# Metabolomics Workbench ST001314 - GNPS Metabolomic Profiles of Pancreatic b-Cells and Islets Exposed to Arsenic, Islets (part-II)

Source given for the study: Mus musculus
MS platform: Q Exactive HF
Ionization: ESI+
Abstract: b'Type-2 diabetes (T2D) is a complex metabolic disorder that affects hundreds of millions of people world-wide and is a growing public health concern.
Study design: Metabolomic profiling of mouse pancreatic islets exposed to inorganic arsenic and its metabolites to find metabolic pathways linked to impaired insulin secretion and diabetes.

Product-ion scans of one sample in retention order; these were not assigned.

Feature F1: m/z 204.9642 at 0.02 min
> 84.9594	2795
> 144.9921	1578
> 163.0022	2913
> 172.9446	1055
> 172.9856	959
> 175.0012	919
> 176.9790	953
> 177.9570	1482
> 186.9984	1091
> 190.9959	10000

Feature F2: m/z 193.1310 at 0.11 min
> 84.9594	7607
> 116.9751	4207
> 132.9719	8022
> 135.0437	10000
> 146.9680	5254
> 146.9967	4839
> 160.9640	4485
> 164.9809	8931
> 165.0089	7749
> 178.9583	9502

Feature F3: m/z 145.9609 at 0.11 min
> 84.9597	10000
> 97.0074	475
> 102.9701	1943
> 103.9391	410
> 106.9920	551
> 111.0233	1531
> 120.9810	433
> 121.0288	861
> 125.0021	1093
> 139.0180	430

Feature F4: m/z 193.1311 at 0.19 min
> 84.9593	6968
> 132.9720	6606
> 135.0439	9917
> 146.9679	4727
> 146.9966	4768
> 164.9805	9414
> 165.0079	10000
> 178.9590	8442
> 183.0171	4526
> 193.1286	5522

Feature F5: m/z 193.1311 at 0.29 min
> 84.9593	5771
> 132.9721	6250
> 135.0439	7891
> 146.9673	4766
> 146.9958	4619
> 160.9639	4116
> 164.9809	7051
> 165.0085	8530
> 178.9589	10000
> 183.0185	5015

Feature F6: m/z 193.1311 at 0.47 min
> 84.9594	10000
> 100.9911	4432
> 135.0439	5367
> 146.9955	2784
> 147.0221	4726
> 164.9814	3912
> 165.0101	8910
> 174.9725	3000
> 178.9536	5814
> 183.0172	5018

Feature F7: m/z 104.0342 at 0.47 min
> 68.9821	6050
> 85.9629	244
> 86.9925	10000

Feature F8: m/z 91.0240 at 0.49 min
> 55.9345	378
> 70.9974	537
> 72.9372	10000
> 77.0083	720
> 89.0081	482

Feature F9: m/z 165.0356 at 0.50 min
> 68.9822	3291
> 86.9926	3723
> 101.0080	3276
> 105.0032	2443
> 114.9876	3147
> 119.0180	8984
> 129.0156	2527
> 132.9981	10000
> 147.0263	7778
> 151.0086	4446

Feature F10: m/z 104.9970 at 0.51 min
> 68.9821	10000
> 69.9826	390
> 86.9926	7627
> 87.9930	446

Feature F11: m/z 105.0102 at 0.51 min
> 68.9821	10000
> 69.9829	860
> 86.9926	8281
> 87.9935	741

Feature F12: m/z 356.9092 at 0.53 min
> 90.9766	9341
> 106.9501	199
> 220.9343	10000
> 221.9368	172
> 288.9214	5342
> 289.9231	105

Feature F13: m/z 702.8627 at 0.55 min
> 90.9766	3657
> 158.9639	4304
> 226.9511	10000
> 227.9537	190
> 294.9386	695
> 362.9257	2708
> 430.9129	1160
> 498.9021	107

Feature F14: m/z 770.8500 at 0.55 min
> 90.9765	3696
> 158.9639	4395
> 226.9510	10000
> 227.9540	184
> 294.9388	511
> 362.9256	2751
> 430.9130	1752
> 498.9005	211

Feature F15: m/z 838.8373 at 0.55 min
> 90.9766	3513
> 158.9639	4753
> 226.9511	10000
> 227.9535	205
> 294.9386	663
> 362.9258	3000
> 430.9131	3162
> 431.9180	134
> 498.9004	594
> 566.8879	212

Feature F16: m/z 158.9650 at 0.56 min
> 66.2307	104
> 90.9765	10000
> 91.9799	8711
> 92.9807	1659

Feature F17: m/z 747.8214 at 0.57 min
> 80.9479	3179
> 90.9766	6851
> 96.9217	6221
> 98.9191	2330
> 158.9640	4922
> 216.9223	5083
> 218.9195	2223
> 226.9509	6138
> 232.8962	4407
> 283.0694	10000

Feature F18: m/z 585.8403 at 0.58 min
> 146.9822	585
> 164.9291	931
> 206.0553	1444
> 207.9731	1032
> 261.0869	890
> 283.0693	10000
> 284.0728	801
> 285.0686	462
> 299.0433	634
> 488.1163	613

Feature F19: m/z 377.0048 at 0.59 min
> 157.1330	132
> 164.9311	352
> 199.9913	145
> 217.7841	287
> 261.0877	6484
> 262.0918	131
> 283.0695	10000
> 284.0729	334
> 341.0269	1014
> 341.9281	121

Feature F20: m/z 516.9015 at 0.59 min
> 164.9287	466
> 277.0598	1416
> 278.0630	687
> 279.0585	1147
> 283.0693	10000
> 284.0721	662
> 285.0682	537
> 299.0447	696
> 400.9839	527
> 418.9951	1245

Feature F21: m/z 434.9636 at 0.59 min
> 146.9816	539
> 164.9295	483
> 206.0548	1094
> 261.0872	1702
> 282.9970	395
> 283.0693	10000
> 284.0716	534
> 299.0436	600
> 315.0106	412
> 434.9645	428

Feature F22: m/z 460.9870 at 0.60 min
> 164.9297	1814
> 217.1037	175
> 217.1530	126
> 283.0692	10000
> 284.0710	763
> 285.0677	169
> 343.0237	106
> 425.0082	1315

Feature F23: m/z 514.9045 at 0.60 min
> 104.1057	574
> 164.9258	529
> 206.0555	1213
> 261.0888	755
> 277.0593	10000
> 283.0684	5825
> 284.0764	575
> 295.0630	2769
> 416.1833	376
> 416.3250	546

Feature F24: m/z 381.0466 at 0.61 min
> 142.9481	116
> 164.9297	2061
> 261.0873	5298
> 262.0913	195
> 283.0692	10000
> 284.0722	387

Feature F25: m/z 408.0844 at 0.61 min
> 72.0808	202
> 164.9294	645
> 169.9849	1912
> 170.0569	608
> 227.9442	373
> 261.0875	4558
> 262.0895	318
> 283.0693	10000
> 284.0710	512
> 310.0558	197

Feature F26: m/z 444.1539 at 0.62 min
> 82.9447	518
> 146.9820	2705
> 158.9973	1337
> 164.9265	1398
> 177.0077	435
> 184.0733	1537
> 206.0551	10000
> 219.0189	1383
> 265.0249	477
> 279.0360	681

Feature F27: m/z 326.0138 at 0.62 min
> 85.0284	431
> 86.0962	378
> 98.9842	736
> 104.1066	467
> 146.9818	4009
> 168.9634	319
> 174.9917	271
> 206.0551	10000
> 228.0348	327
> 239.1064	1340

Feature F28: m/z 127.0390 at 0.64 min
> 69.0334	3411
> 71.0493	887
> 81.0335	4575
> 83.0130	739
> 90.9035	1677
> 97.0283	1532
> 99.0436	1346
> 108.9139	946
> 109.0281	4897
> 127.0368	10000

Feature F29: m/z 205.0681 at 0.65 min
> 86.0965	1637
> 98.9751	786
> 144.9806	763
> 146.9814	10000
> 154.9397	730
> 162.9917	585
> 164.0394	593
> 172.9486	1674
> 187.0771	653
> 190.9588	697

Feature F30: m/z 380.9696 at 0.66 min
> 80.9477	818
> 82.9449	786
> 142.9485	575
> 164.9298	10000
> 180.8992	478
> 200.8576	331
> 203.0527	656
> 261.0875	9146
> 283.0696	8315
> 322.8312	510

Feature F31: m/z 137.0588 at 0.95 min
> 56.9426	1177
> 72.9373	1454
> 74.9525	4435
> 88.9321	1486
> 90.9479	10000
> 108.9571	1110
> 118.9423	5778
> 120.0392	1174

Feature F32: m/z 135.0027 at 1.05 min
> 84.9596	10000
> 87.0999	2172
> 135.0043	651

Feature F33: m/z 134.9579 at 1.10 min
> 52.3814	525
> 54.4260	386
> 55.3219	471
> 71.6274	370
> 84.7347	471
> 84.9597	10000
> 93.7896	443
> 99.1455	471
> 102.9705	624

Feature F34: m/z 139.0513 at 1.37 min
> 74.0964	10000
> 90.9033	590
> 95.0852	471
> 96.0783	586
> 99.0026	442
> 113.0187	2271
> 114.0887	1962
> 116.9661	609
> 122.0430	9717
> 130.9824	1005

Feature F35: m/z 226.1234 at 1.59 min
> 90.9766	1425
> 134.0896	1962
> 135.0967	1115
> 136.0691	912
> 162.0844	3723
> 163.0912	1796
> 179.1110	5420
> 180.1179	10000
> 212.9625	1218
> 226.1224	3508

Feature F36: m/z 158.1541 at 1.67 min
> 80.9452	1731
> 96.9625	1068
> 98.9552	986
> 112.9668	1487
> 116.9659	5117
> 129.9853	1385
> 130.9817	10000
> 131.9531	839
> 144.9973	5962
> 158.1536	2568

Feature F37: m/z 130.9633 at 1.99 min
> 84.9597	2159
> 86.0964	10000
> 88.9520	100
> 102.9696	479
> 116.9662	191
> 120.9796	144

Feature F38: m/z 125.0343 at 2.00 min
> 57.0452	673
> 81.0690	546
> 82.0651	1271
> 90.9035	1031
> 95.0083	563
> 97.0078	600
> 99.0031	4141
> 109.0289	1511
> 111.0239	538
> 113.0187	10000

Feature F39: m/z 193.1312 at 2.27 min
> 84.9596	7715
> 100.9909	4907
> 116.9750	4956
> 132.9716	9243
> 135.0443	10000
> 136.0618	8086
> 146.9678	5527
> 164.9817	8931
> 165.0091	9570
> 178.9585	6548

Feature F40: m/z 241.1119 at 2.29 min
> 84.9594	430
> 150.0851	10000
> 183.9124	3440
> 201.9223	2095
> 203.9384	522
> 219.9324	631
> 222.9755	423
> 227.9384	1147
> 229.9160	410
> 241.1090	563

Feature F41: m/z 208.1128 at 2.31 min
> 84.9594	312
> 135.0969	783
> 161.1013	520
> 162.1076	5703
> 163.1114	193
> 178.9481	276
> 189.0960	200
> 190.9488	429
> 190.9953	324
> 208.1125	10000

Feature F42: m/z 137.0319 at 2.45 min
> 74.0964	4460
> 84.9597	10000
> 88.9528	1146
> 91.9410	912
> 114.0901	862

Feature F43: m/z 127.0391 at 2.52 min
> 80.9926	419
> 81.0697	433
> 82.0644	494
> 95.0084	376
> 97.0076	288
> 99.0028	1962
> 109.0287	516
> 111.0228	364
> 113.0189	10000
> 127.0355	6123

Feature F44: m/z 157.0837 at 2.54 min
> 84.9597	5407
> 88.9526	10000
> 91.9404	2035
> 102.9702	2107
> 112.9662	2948
> 114.9706	2458
> 128.9867	4238
> 129.9860	2244
> 143.0016	2768
> 157.0849	2187

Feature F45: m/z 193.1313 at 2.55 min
> 84.9596	3259
> 116.9763	3867
> 132.9716	7144
> 135.0439	10000
> 150.9816	2603
> 160.9651	4551
> 164.9806	4351
> 165.0083	4629
> 178.9613	3816
> 178.9730	4192

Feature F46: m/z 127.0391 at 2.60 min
> 80.9920	237
> 81.0693	408
> 82.0644	434
> 95.0077	638
> 97.0072	242
> 99.0031	2231
> 109.0270	526
> 111.0219	663
> 113.0188	10000
> 127.0355	6235

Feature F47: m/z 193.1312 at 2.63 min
> 84.9599	2141
> 116.9755	3257
> 132.9707	5508
> 135.0440	10000
> 146.9671	2281
> 150.9825	1852
> 160.9663	3220
> 164.9796	3186
> 165.0085	2520
> 178.9732	3301

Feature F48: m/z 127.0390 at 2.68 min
> 57.0450	201
> 81.0693	291
> 82.0651	294
> 95.0079	483
> 97.0073	343
> 99.0031	2202
> 109.0276	569
> 111.0222	475
> 113.0190	10000
> 127.0357	6152

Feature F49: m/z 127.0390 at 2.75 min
> 80.9925	303
> 82.0648	359
> 95.0072	523
> 97.0066	372
> 99.0031	2207
> 100.0740	306
> 109.0272	569
> 111.0217	515
> 113.0189	10000
> 127.0350	5649

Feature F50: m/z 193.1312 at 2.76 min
> 84.9598	2428
> 116.9757	3430
> 132.9711	6357
> 135.0439	10000
> 146.9678	1954
> 147.9661	1740
> 160.9655	3821
> 164.9795	2793
> 165.0093	2428
> 178.9738	3303

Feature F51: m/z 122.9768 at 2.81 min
> 72.9373	3739
> 79.0531	2911
> 86.9540	3237
> 90.9020	2655
> 90.9463	2978
> 95.0490	10000
> 99.0020	3000
> 104.9619	2407
> 108.9574	1594
> 113.0189	3671

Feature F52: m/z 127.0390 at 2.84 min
> 57.0448	241
> 80.9921	333
> 82.0647	303
> 95.0073	531
> 97.0066	313
> 99.0033	1991
> 100.0743	269
> 109.0274	339
> 111.0220	574
> 113.0188	10000

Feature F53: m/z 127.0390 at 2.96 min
> 80.9923	316
> 81.0694	244
> 82.0645	328
> 95.0081	678
> 97.0067	486
> 99.0029	2107
> 109.0282	322
> 111.0224	493
> 113.0187	10000
> 127.0350	5713

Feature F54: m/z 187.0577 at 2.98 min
> 80.9449	2288
> 116.9660	3496
> 130.9815	1356
> 131.9533	1354
> 144.9607	1010
> 144.9974	3254
> 154.9833	1588
> 159.9844	2040
> 172.9921	10000
> 187.0568	4243

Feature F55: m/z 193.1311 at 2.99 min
> 84.9596	2195
> 116.9761	4358
> 132.9722	7227
> 135.0441	10000
> 147.9658	2286
> 148.9647	2251
> 150.9818	2252
> 160.9650	4819
> 164.9801	3086
> 178.9731	5181

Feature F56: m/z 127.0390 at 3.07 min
> 57.0446	214
> 80.9924	289
> 81.0695	235
> 95.0078	540
> 97.0069	344
> 99.0035	1992
> 109.0271	411
> 111.0221	382
> 113.0188	10000
> 125.0380	214

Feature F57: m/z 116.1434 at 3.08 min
> 56.9651	208
> 70.0650	204
> 71.9519	362
> 74.0963	375
> 84.9596	10000
> 88.0759	253
> 102.9701	1675
> 116.1432	1442

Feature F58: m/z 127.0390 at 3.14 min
> 57.0445	162
> 80.9923	266
> 81.0688	184
> 82.0643	341
> 95.0081	632
> 97.0066	310
> 99.0032	1937
> 109.0269	341
> 111.0226	550
> 113.0187	10000

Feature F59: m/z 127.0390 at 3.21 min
> 57.0446	203
> 80.9924	251
> 81.0697	216
> 82.0645	290
> 95.0078	500
> 97.0069	363
> 99.0030	2048
> 109.0276	303
> 111.0224	472
> 113.0188	10000

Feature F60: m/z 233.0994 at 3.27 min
> 84.9594	923
> 129.0520	645
> 154.9415	655
> 158.9277	751
> 172.9510	912
> 186.9943	505
> 205.0049	687
> 218.9453	1353
> 219.0219	1019
> 233.1005	10000
